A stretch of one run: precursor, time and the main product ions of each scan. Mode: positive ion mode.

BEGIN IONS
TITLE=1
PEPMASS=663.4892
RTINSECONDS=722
226.9506 217
362.9158 145
439.2057 168
495.2650 453
496.2681 191
497.2698 141
551.3289 999
552.3286 459
607.3926 937
608.3933 421
END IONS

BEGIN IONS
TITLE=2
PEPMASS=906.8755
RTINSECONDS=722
158.9632 279
226.9489 698
241.1065 246
294.9407 186
362.9247 400
430.9125 999
431.9155 169
498.9020 699
566.8931 252
634.8778 225
END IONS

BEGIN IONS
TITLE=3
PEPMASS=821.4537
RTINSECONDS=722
158.9626 95
336.9153 73
362.9212 89
422.9341 74
504.0046 78
566.8858 71
685.4342 999
686.4330 713
687.4514 329
703.4334 74
END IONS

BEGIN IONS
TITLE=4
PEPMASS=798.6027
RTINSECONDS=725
136.1112 999
137.1139 167
158.9650 97
226.9507 605
270.9756 95
362.9219 124
430.9026 135
437.8801 97
566.8850 97
685.4282 155
END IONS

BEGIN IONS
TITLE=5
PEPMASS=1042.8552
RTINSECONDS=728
226.9524 367
362.9302 382
379.2605 213
430.9104 242
498.9005 999
566.8786 463
634.8737 838
702.8694 437
770.8498 231
897.3242 209
END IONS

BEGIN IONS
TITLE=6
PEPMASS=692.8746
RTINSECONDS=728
135.0066 189
158.9590 172
216.9172 172
220.1080 166
226.9493 999
352.8941 298
362.9280 283
404.9089 166
478.4043 203
483.3971 169
END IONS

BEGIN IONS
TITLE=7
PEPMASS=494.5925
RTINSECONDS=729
158.9664 999
179.1032 547
185.1109 400
226.9557 400
272.8889 408
290.0659 417
309.0778 443
360.9809 452
463.7676 478
475.2945 504
END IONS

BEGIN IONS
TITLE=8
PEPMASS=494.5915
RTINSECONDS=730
158.9628 737
165.0518 999
172.1162 982
210.1199 933
218.9261 884
226.9494 950
272.9112 770
382.2945 770
427.3491 704
447.1274 704
END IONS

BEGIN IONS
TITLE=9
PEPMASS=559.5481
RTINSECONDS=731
158.9663 418
184.1147 366
200.9575 343
216.9259 319
218.9237 389
226.9523 999
242.9678 314
248.9731 314
290.9233 337
406.9013 331
END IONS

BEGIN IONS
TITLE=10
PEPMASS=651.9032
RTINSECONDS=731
200.9516 247
226.9508 999
242.9345 228
243.9393 318
252.1264 206
265.9596 257
306.2216 167
404.9206 199
451.1342 206
649.5539 180
END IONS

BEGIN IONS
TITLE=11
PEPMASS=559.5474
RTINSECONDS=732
158.9708 508
160.9722 344
200.9546 373
216.9264 745
217.9259 390
218.9228 485
226.9518 999
254.9600 423
281.9211 395
557.3918 373
END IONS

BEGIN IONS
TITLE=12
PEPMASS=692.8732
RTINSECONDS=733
134.9999 154
158.9635 203
200.9517 273
216.9236 226
226.9513 999
352.8969 220
354.8895 243
362.9296 211
404.9217 209
420.8876 254
END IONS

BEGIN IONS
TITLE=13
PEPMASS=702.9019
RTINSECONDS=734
158.9640 239
226.9498 999
227.9530 96
228.9533 43
243.9342 55
294.9344 134
362.9269 336
430.9126 156
498.8979 53
524.8571 42
END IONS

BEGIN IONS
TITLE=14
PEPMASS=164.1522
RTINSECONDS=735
106.0709 105
118.0624 122
120.0808 300
132.0816 72
134.0956 759
135.1028 999
136.1063 141
146.1086 76
148.1107 279
149.1188 205
END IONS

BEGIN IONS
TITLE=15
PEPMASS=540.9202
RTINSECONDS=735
135.0014 999
158.9668 360
197.9815 190
198.9923 221
200.9523 982
226.9491 187
282.2653 183
298.9247 239
400.8304 194
507.7864 200
END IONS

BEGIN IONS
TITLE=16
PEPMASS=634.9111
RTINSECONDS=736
158.9650 398
159.9641 33
226.9515 999
227.9568 107
294.9415 77
362.9288 155
371.8886 32
430.9129 130
451.8798 36
584.3702 42
END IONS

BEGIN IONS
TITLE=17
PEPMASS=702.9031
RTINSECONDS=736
158.9641 135
226.9506 999
227.9584 82
228.9642 56
245.9472 47
281.0505 53
294.9395 122
362.9262 231
363.9423 76
430.9149 206
END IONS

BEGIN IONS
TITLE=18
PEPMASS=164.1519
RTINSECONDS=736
104.0497 83
117.0555 80
120.0808 217
121.0884 171
134.0960 619
135.1039 999
136.1065 100
148.1122 220
149.1197 296
151.1262 83
END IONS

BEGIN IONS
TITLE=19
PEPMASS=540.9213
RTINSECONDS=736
129.9870 111
135.0057 247
197.9752 127
200.9524 999
226.9515 185
268.8575 127
274.1272 125
327.1442 103
538.4877 138
538.6031 107
END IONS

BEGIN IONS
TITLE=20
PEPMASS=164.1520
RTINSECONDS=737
91.0553 56
105.0692 58
120.0796 154
120.0975 62
121.0870 126
134.0963 623
135.1037 999
136.1066 86
148.1118 155
149.1202 212
END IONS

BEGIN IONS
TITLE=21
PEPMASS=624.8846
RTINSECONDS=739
117.0855 151
158.9638 294
200.9488 325
216.9214 382
219.0622 171
226.9494 999
226.9975 160
270.9726 160
362.9236 171
622.4427 179
END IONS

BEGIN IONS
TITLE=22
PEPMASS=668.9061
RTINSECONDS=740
226.9516 999
227.9485 192
228.9627 199
242.9410 259
294.9382 170
362.9262 688
364.9243 176
430.9088 874
502.9108 211
566.8973 263
END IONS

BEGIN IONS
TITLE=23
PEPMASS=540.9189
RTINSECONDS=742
135.0022 211
165.0838 151
200.9521 999
226.9499 322
265.9673 156
270.9793 168
298.9220 159
311.1811 163
336.9278 149
341.2081 139
END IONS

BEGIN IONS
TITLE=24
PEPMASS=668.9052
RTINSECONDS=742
90.9761 217
158.9610 769
200.9516 735
226.9519 999
255.1292 200
294.9420 298
362.9254 623
362.9579 264
430.9083 257
498.8866 227
END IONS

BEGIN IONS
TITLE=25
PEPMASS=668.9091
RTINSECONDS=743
158.9610 344
197.9857 208
226.9495 655
294.9418 248
327.9930 212
362.9238 999
430.9143 294
464.8992 218
498.9024 364
579.2700 205
END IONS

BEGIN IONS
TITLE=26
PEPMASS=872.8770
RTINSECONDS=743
226.9481 999
228.9513 220
294.9409 220
362.9128 269
430.9088 318
523.5901 223
556.8540 246
566.8790 276
807.4195 223
812.7837 265
END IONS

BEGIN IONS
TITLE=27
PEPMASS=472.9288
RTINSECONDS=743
135.0023 214
158.9623 130
200.9516 999
202.9562 115
226.9491 257
265.9563 177
270.9917 119
315.1635 110
336.9232 115
340.0097 119
END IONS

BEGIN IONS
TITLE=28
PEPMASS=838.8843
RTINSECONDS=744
158.9634 205
226.9524 741
265.9644 132
294.9384 186
362.9265 999
430.9164 936
432.9204 154
498.8997 578
499.9070 127
566.8970 154
END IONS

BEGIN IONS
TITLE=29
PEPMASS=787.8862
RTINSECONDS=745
226.9509 999
243.9430 293
336.9258 354
362.9297 409
378.9192 383
430.9138 245
446.9088 284
447.9019 380
522.6003 245
608.8840 242
END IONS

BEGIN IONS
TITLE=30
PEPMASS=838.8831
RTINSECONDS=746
158.9598 115
173.0755 91
226.9510 999
294.9385 149
362.9276 620
364.9259 88
430.9167 654
431.9212 155
498.9007 307
566.8924 100
END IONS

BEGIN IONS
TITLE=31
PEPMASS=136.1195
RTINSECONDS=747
91.0531 78
105.0645 42
106.0648 247
107.0696 132
117.0763 43
118.0648 72
120.0799 505
121.0873 999
122.0901 71
134.0942 263
END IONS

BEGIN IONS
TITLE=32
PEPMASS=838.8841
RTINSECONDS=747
158.9635 99
226.9510 606
294.9372 163
362.9252 689
364.9247 62
430.9111 999
431.9162 157
453.1512 74
498.9006 339
566.8826 144
END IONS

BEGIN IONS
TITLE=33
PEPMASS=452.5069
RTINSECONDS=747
158.9640 485
194.9279 475
200.2036 544
200.9505 584
201.2045 455
228.2296 999
257.2653 445
258.2494 495
284.3016 505
333.1884 495
END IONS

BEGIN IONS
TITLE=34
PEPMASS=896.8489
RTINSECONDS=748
148.0075 207
158.9636 506
226.9502 999
353.1125 224
362.9237 338
420.8800 251
430.9070 351
472.9135 220
488.8724 372
556.8490 231
END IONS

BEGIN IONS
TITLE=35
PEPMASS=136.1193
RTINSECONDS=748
91.0571 82
106.0647 283
107.0710 53
108.0805 62
118.0667 57
119.0735 60
120.0798 625
121.0874 999
122.0891 101
134.0958 290
END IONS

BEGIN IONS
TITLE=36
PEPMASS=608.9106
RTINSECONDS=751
158.9659 252
200.9532 999
226.9474 292
265.9643 539
294.9386 268
333.9404 258
336.9261 821
401.9303 243
404.9058 492
404.9193 464
END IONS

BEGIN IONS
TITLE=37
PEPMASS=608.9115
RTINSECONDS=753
198.9660 208
200.9499 979
226.9470 999
265.9589 315
270.9732 295
336.9265 610
338.9182 195
404.9151 671
472.9084 234
540.8549 208
END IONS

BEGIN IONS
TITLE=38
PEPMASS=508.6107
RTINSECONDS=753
158.9688 999
200.9473 685
211.0901 685
226.9514 971
259.9595 885
309.1634 771
371.1719 756
373.1492 728
380.1788 799
383.3167 785
END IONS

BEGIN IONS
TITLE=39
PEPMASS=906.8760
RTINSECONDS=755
226.9528 802
294.9387 115
362.9265 462
363.9238 121
430.9145 999
431.9186 142
498.9018 340
499.8991 199
566.8887 206
702.8716 111
END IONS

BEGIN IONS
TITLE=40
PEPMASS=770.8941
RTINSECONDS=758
158.9628 79
226.9515 999
227.9556 57
294.9348 96
362.9270 493
363.9373 88
364.9330 55
430.9161 357
431.9116 60
498.8990 65
END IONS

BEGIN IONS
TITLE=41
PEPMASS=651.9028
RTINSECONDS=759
158.9635 310
200.9530 273
226.9513 999
243.9397 371
310.9168 300
311.9309 170
362.9323 252
392.9972 175
444.9058 162
649.4828 164
END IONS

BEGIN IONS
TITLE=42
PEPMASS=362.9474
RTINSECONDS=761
90.9762 266
158.9649 999
226.9472 320
227.9684 149
230.0670 157
232.0599 241
240.0532 154
295.1882 132
361.2213 152
361.2746 149
END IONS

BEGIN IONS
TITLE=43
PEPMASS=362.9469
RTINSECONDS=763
55.0789 165
90.9779 119
158.9637 999
159.9750 145
178.9874 106
226.9523 216
230.0615 90
231.0681 97
233.0630 108
269.0613 97
END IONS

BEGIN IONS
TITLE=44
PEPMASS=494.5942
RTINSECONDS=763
158.9630 999
159.9750 264
179.0620 264
193.0812 282
217.9310 287
239.1422 269
263.1398 228
270.3229 237
427.2333 242
463.2913 296
END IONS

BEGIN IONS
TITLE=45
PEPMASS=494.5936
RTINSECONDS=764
107.9639 888
158.9654 721
163.0025 735
184.1309 790
217.0332 763
226.9598 915
295.1580 846
357.1518 763
421.2694 790
429.3405 999
END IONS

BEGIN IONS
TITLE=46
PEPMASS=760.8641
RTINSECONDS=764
129.9922 208
137.0602 175
158.9648 315
226.9533 999
294.9413 178
352.8979 252
361.9678 183
362.9259 337
404.9179 216
420.8950 224
END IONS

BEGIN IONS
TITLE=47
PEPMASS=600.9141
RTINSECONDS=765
158.9652 506
226.9529 999
227.9611 193
277.1489 230
294.9414 297
329.2374 184
362.9334 346
404.9019 205
430.9076 444
599.3442 215
END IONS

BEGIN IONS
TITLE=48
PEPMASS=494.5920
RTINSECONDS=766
137.0554 999
158.9568 600
175.9491 581
221.1571 466
226.9543 495
248.1664 533
281.0753 562
325.0722 609
389.0988 485
415.2290 447
END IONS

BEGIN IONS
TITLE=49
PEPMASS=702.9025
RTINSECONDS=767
90.9802 39
158.9629 200
221.9651 34
226.9524 999
227.9579 114
294.9396 173
362.9293 400
429.0605 41
430.9142 124
456.7549 37
END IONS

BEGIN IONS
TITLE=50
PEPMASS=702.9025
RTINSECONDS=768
158.9655 165
226.9514 999
227.9570 43
228.9608 51
294.9378 85
294.9781 31
362.9264 263
364.9290 43
430.9156 127
498.8975 40
END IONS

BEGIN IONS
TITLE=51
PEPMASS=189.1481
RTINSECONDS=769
117.0774 130
134.0957 999
134.1233 122
135.1023 126
145.0909 109
149.1206 470
150.1225 115
160.1127 122
174.1260 105
175.1361 109
END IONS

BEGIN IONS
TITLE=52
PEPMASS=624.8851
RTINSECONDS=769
134.9983 141
200.9546 372
216.9207 498
226.9497 999
230.9490 141
236.0978 146
270.9863 173
283.1130 153
337.1585 134
352.9131 146
END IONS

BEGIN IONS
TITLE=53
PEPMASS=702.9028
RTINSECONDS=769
129.9897 31
158.9643 69
200.9440 36
226.9495 999
227.9521 73
294.9359 212
362.9230 335
363.9467 41
430.9160 161
459.3271 32
END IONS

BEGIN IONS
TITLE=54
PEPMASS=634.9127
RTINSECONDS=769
153.0493 30
158.9623 299
226.9502 999
227.9519 40
272.9072 30
294.9372 84
354.8944 33
362.9263 136
END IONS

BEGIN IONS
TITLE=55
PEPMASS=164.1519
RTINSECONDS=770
93.0698 125
106.0704 125
120.0814 295
121.0883 137
134.0955 963
135.1029 999
136.1064 412
148.1126 257
149.1180 577
150.1188 120
END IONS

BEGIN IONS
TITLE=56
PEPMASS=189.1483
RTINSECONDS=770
119.0743 185
122.0923 195
134.0950 691
148.1052 178
149.1189 999
150.1248 165
159.0981 211
172.1137 311
173.1047 195
175.1320 201
END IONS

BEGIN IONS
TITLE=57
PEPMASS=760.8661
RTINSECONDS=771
158.9596 152
216.9264 199
226.9476 999
294.9430 150
336.9195 226
362.9240 267
404.9016 164
420.8785 166
430.9125 195
743.8831 143
END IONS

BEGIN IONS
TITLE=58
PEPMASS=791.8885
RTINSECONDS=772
134.9971 209
158.9621 314
226.9478 999
430.9154 271
431.9301 187
498.8891 290
499.9105 187
633.4803 205
702.8540 240
788.6055 196
END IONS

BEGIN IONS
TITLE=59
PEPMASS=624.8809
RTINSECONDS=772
158.9633 509
216.9181 496
217.9194 210
218.9184 320
226.9511 999
270.9735 185
328.8898 195
368.8867 210
467.2939 185
480.8270 198
END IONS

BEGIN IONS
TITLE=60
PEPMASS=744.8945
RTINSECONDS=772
158.9672 296
226.9488 475
336.9218 999
362.9268 358
404.9168 634
406.9717 207
430.9205 413
472.9000 772
474.9440 262
475.1609 265
END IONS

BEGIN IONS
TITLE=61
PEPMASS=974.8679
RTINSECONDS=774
226.9524 908
294.9395 268
362.9267 999
430.9185 942
431.9148 296
498.9047 593
566.8982 769
634.8862 586
702.8630 624
770.8431 293
END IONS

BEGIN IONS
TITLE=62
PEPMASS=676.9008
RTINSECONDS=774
200.9516 497
226.9542 400
270.9720 402
294.9425 175
336.9266 999
404.9193 524
405.9413 175
472.9101 455
474.9400 247
540.8917 205
END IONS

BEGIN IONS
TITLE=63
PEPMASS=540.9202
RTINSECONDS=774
135.0042 200
136.0088 155
159.0322 148
200.9537 999
226.9489 270
252.9797 155
270.9730 286
291.2281 155
336.0532 165
539.3121 150
END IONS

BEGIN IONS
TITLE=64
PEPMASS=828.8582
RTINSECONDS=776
158.9636 154
226.9555 999
362.9296 492
378.9365 151
420.8860 291
422.8884 190
430.9193 229
488.8806 242
496.8951 148
566.8731 156
END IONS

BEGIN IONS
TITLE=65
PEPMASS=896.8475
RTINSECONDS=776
226.9533 999
294.9439 377
352.8926 362
420.8870 229
430.9185 421
488.8759 554
489.8819 213
540.8944 260
624.8656 232
635.3047 192
END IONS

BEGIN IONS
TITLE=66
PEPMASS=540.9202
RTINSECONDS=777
129.9874 410
135.0005 283
158.9620 170
161.0164 155
200.9521 999
226.9505 348
255.1054 144
268.9713 258
270.9764 147
393.2199 170
END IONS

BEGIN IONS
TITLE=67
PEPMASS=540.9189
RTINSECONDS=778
158.9644 115
174.9604 97
200.9520 999
226.9541 180
227.9594 133
242.9265 108
265.9623 99
270.9972 104
456.8451 106
521.5881 101
END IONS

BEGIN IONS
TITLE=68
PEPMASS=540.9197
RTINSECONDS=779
158.9654 371
197.9725 139
200.8000 121
200.9536 999
226.9550 556
242.9375 121
270.9854 192
276.9557 121
351.1625 165
515.7584 125
END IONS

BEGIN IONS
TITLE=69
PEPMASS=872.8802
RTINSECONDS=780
226.9505 999
243.9419 156
430.9142 417
530.8914 170
566.8978 275
702.8474 221
757.8075 153
770.8415 210
838.8216 244
870.6877 150
END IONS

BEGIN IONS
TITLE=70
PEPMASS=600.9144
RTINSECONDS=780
158.9633 414
200.9517 201
226.9522 999
227.9559 211
229.9585 137
294.9378 195
298.9123 127
362.9236 127
364.9373 127
430.9148 168
END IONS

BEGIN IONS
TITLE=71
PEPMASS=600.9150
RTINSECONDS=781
90.9933 196
200.9541 196
226.9512 999
269.9421 169
294.9477 137
362.9278 828
430.9105 321
498.9102 159
566.8788 147
599.4137 164
END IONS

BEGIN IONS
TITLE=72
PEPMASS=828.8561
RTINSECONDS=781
200.9462 199
226.9487 999
352.8944 225
362.9256 509
420.8833 898
430.9116 619
488.8633 243
556.8797 209
638.8839 228
812.8438 231
END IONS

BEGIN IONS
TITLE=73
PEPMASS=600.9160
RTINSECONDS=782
158.9633 326
200.9552 242
226.9512 999
227.9643 142
265.9670 134
293.1723 122
294.9396 324
362.9261 602
430.9135 291
566.8735 199
END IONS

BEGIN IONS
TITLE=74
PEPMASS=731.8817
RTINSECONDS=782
158.9627 380
200.9497 183
226.9508 999
293.1417 186
294.9385 337
311.1597 195
362.9348 279
394.8960 189
421.9116 183
556.8831 320
END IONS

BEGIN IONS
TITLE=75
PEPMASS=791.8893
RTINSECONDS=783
158.9622 204
226.9504 999
362.9248 322
430.9166 424
471.9381 189
523.6047 278
588.8325 195
676.8694 192
702.8474 207
789.4708 195
END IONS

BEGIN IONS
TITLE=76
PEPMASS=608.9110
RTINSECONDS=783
158.9633 164
159.9662 64
200.9525 999
226.9499 233
227.9458 68
265.9572 66
310.9279 85
336.9196 110
340.1497 72
447.8896 62
END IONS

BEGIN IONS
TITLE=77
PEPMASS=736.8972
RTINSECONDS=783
158.9659 260
226.9519 999
294.9392 254
362.9249 396
430.9123 461
494.5566 118
498.9044 182
566.8950 137
634.8814 192
702.8533 142
END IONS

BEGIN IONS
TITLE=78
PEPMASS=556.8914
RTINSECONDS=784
140.9628 185
158.9619 363
200.9546 389
216.9179 969
226.9518 999
257.0237 191
288.1135 191
298.9168 270
372.3177 231
417.7683 188
END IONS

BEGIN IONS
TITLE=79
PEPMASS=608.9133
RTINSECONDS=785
106.9688 57
158.9648 75
200.9515 999
200.9855 47
226.9523 250
298.9083 50
336.9267 237
375.9406 62
404.9134 55
447.9157 57
END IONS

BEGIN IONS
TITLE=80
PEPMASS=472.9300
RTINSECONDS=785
124.0826 171
135.0014 187
174.9429 166
174.9603 168
200.9513 999
202.9625 158
226.9527 190
230.9215 174
242.9382 147
406.2362 219
END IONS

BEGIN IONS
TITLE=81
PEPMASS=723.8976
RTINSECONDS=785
158.9626 230
200.9556 177
226.9514 999
271.1105 145
362.9252 398
363.9359 139
430.9135 247
472.8992 257
498.8896 249
540.8746 154
END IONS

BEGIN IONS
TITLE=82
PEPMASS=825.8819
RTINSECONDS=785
158.9619 382
226.9520 999
362.9240 270
363.9384 306
404.9066 331
430.9168 311
566.8892 379
624.8497 401
692.8331 314
812.8152 300
END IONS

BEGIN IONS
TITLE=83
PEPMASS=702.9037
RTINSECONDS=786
158.9642 100
226.9520 999
227.9568 74
294.9415 106
362.9269 348
430.9164 139
END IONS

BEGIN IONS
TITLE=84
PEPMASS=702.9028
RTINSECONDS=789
158.9636 132
226.9510 999
227.9526 37
294.9387 127
362.9238 383
430.9156 165
431.9218 32
498.9021 32
566.8857 42
END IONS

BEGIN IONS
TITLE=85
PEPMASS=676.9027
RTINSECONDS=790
158.9653 206
200.9524 999
201.9554 85
226.9505 386
268.9416 163
336.9269 960
404.9148 112
430.9105 107
472.9214 95
514.8886 102
END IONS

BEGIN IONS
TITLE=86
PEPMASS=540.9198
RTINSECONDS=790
132.9892 70
158.9653 159
200.9515 999
226.9527 203
242.9226 87
271.9729 59
293.1454 52
310.9280 65
336.9251 64
462.0171 52
END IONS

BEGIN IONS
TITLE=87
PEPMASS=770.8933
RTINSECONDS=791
158.9618 106
226.9504 999
227.9565 108
294.9375 214
362.9252 599
363.9292 106
364.9269 89
430.9092 740
498.8992 120
566.8961 89
END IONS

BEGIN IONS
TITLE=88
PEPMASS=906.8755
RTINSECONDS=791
158.9644 273
226.9483 642
294.9366 97
362.9252 460
430.9117 999
431.9179 213
498.9008 453
566.8892 258
650.8607 95
702.8528 103
END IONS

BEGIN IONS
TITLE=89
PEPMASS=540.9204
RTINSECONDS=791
135.0119 72
158.9578 112
159.9683 73
200.9513 999
201.9563 95
202.9957 71
226.9498 245
336.9217 150
353.1654 78
378.9241 109
END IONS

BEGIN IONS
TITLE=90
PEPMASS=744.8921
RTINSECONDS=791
200.9491 314
226.9501 705
242.9296 319
336.9234 532
362.9305 356
404.9170 452
430.9151 223
472.9003 999
540.8915 529
608.8721 156
END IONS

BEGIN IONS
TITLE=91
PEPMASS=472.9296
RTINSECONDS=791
132.9634 134
158.9625 341
174.9511 301
200.9509 999
242.9302 245
284.9091 142
288.9240 243
292.8989 134
295.1922 126
363.7835 144
END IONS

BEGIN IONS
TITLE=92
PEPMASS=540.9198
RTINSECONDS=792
107.9670 90
129.9834 79
158.9650 245
200.9516 999
201.9514 83
226.9509 200
242.9370 91
304.9070 118
310.9261 140
311.9355 88
END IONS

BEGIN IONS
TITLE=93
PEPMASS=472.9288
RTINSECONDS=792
106.9561 145
158.9618 405
174.9546 159
194.9353 142
200.9516 999
220.9339 173
226.9525 332
238.9031 187
310.9240 184
416.8164 181
END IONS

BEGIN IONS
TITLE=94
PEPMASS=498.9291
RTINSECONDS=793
158.9642 611
159.9694 162
206.9261 160
226.9494 999
228.9515 150
288.9296 145
289.9147 137
349.8172 140
365.1019 155
496.5772 152
END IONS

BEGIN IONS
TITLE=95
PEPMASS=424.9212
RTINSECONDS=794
90.9793 306
154.9648 210
158.9689 210
170.9607 192
176.0964 161
220.9346 999
226.9499 186
236.1104 192
281.1444 176
376.8489 164
END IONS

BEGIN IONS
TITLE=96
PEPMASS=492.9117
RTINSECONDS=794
158.9669 326
220.9358 999
222.9297 203
238.9455 196
268.1211 196
288.9225 930
300.9081 237
346.8951 203
370.8461 192
491.3104 254
END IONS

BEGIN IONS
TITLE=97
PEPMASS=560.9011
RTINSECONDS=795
158.9645 256
220.9326 297
222.9488 173
224.9285 188
288.9244 999
324.8923 173
354.8985 165
386.8637 179
414.8999 197
426.8297 179
END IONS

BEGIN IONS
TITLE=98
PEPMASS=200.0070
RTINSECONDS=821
115.9793 209
120.9540 276
122.9467 873
138.9604 414
140.9577 602
150.9561 244
153.9505 223
156.9632 285
158.9678 999
176.9815 546
END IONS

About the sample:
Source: Acropora yongei
Acquired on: maXis
Run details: material: coral tissue extract; extract: 70% methanol; method: C18 UPLC, positive ESI, maXis Q-TOF
Title: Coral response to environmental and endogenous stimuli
